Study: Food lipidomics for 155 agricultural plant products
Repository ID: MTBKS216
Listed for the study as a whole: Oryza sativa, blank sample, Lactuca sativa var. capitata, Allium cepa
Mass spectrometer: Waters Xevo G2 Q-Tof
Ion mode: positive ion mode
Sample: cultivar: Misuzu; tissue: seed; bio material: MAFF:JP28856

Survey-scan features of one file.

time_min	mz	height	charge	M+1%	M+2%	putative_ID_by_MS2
6.96	956.807	1.1e4	-	-	-
7.00	898.753	4.6e3	1	71	-
7.05	961.812	2.9e3	1	31	-
7.08	902.777	5.6e3	-	-	-
7.08	960.821	4.5e3	-	-	-
7.10	864.764	4.2e4	1	49	18	C53H102NO7+
7.10	895.736	5.4e3	1	77	-
7.10	922.752	3.9e3	-	-	-
7.10	906.793	2.6e3	-	-	-
7.13	890.778	1.7e5	1	62	-	C55H104NO7+
7.13	927.774	1.5e4	1	74	-
7.13	931.808	6.6e3	1	77	-
7.13	899.767	2.7e3	-	-	-
7.17	886.747	2.7e5	1	62	-	C55H96O7 [M+NH4]+
7.17	916.793	2.3e5	1	65	-	C57H106NO7+
7.17	855.741	9.8e3	1	44	19
7.20	912.762	9.3e5	1	60	-	C57H102NO7+
7.20	953.788	3.9e4	1	71	-
7.20	917.698	7.3e3	-	-	-
7.20	933.691	5.2e3	-	-	-
7.20	918.713	4.6e3	-	-	-
7.20	1028.847	3.1e3	1	60	-
7.24	912.653	1.0e4	-	-	-
7.24	1042.865	2.4e3	-	-	-
7.28	881.755	1.5e4	1	58	-
7.31	921.748	6.9e3	-	-	-
7.31	900.764	6.5e3	1	67	-
7.31	904.791	5.0e3	1	54	-
7.31	937.722	3.6e3	-	-	-
7.38	862.746	2.6e4	1	65	-
7.38	940.792	1.3e4	1	72	-
7.38	895.678	7.2e3	-	-	-
7.38	933.806	5.0e3	-	-	-
7.38	986.829	3.9e3	1	62	-
7.38	867.781	3.2e3	-	-	-
7.41	891.723	4.4e5	-	-	-
7.41	893.727	3.2e4	-	-	-
7.41	944.820	1.7e4	1	72	24
7.41	903.776	4.5e3	-	-	-
7.41	769.664	3.0e3	-	-	-
7.45	888.760	3.8e5	1	60	-	C55H102NO7+
7.45	892.791	6.3e4	1	64	-	C55H106NO7+
7.45	929.788	2.4e4	1	65	-	C57H105N2O7+
7.45	960.831	4.0e3	-	-	-
7.45	889.651	2.8e3	-	-	-
7.45	909.690	2.5e3	-	-	-
7.49	918.806	1.6e5	1	64	22
7.49	878.719	1.7e4	-	-	-
7.49	970.840	1.1e4	1	58	-
7.49	914.620	5.1e3	-	-	-
7.49	988.842	4.8e3	1	64	-
7.49	915.666	4.2e3	-	-	-
7.49	923.779	3.7e3	-	-	-
7.49	852.701	3.6e3	-	-	-
7.49	906.709	2.5e3	-	-	-
7.52	914.776	5.6e5	1	62	-	C57H104NO7+
7.52	955.802	3.2e4	1	64	-	C59H107N2O7+
7.52	840.702	2.0e4	1	64	17
7.52	920.723	5.6e3	1	33	-
7.52	935.706	4.7e3	1	49	-
7.52	928.792	3.6e3	-	-	-
7.55	883.769	5.3e3	1	57	18
7.59	866.719	6.0e4	1	61	21	TG 52:7, C55H92O6 [M+NH4]+
7.59	923.758	2.7e3	-	-	-
7.61	942.807	3.6e4	1	64	-
7.61	941.794	5.5e3	-	-	-
7.61	983.830	2.9e3	-	-	-
7.65	864.761	2.8e4	1	65	-
7.65	816.707	7.9e3	1	61	-
7.65	906.761	6.0e3	1	67	-
7.65	902.777	5.5e3	-	-	-
7.65	904.796	2.8e3	-	-	-
7.65	892.301	2.4e3	-	-	-
7.69	892.736	4.3e6	1	66	20	TG 54:8, C57H94O6 [M+NH4]+
7.69	933.762	9.1e4	1	68	24	C59H101N2O6+
7.69	893.621	6.4e4	-	-	-
7.69	968.825	1.8e4	1	63	-
7.69	946.836	1.5e4	1	63	-
7.69	983.610	9.1e3	-	-	-
7.69	1008.817	7.9e3	1	75	-
7.69	892.974	6.8e3	-	-	-
7.69	962.781	4.6e3	-	-	-
7.69	1022.836	3.7e3	-	-	-
7.72	890.776	1.2e5	1	62	-	C55H104NO7+
7.72	972.854	1.7e4	1	73	-
7.72	897.694	6.8e3	-	-	-
7.76	880.735	1.0e5	1	66	20	C56H98NO6+
7.76	855.724	1.8e4	-	-	-
7.76	921.821	1.7e4	1	36	-
7.76	931.802	8.7e3	1	68	-
7.76	908.736	3.1e3	-	-	-
7.76	884.740	2.4e3	-	-	-
7.79	916.792	2.2e5	1	62	-	C57H106NO7+
7.79	842.719	1.4e5	1	60	-
7.79	957.820	1.6e4	1	72	43
7.79	921.746	7.3e3	1	66	-
7.83	930.799	3.5e3	-	-	-
7.90	868.735	8.4e5	1	58	19	TG 52:6, C55H94O6 [M+NH4]+
7.90	944.822	1.9e4	1	64	-
7.90	909.763	1.9e4	1	61	-
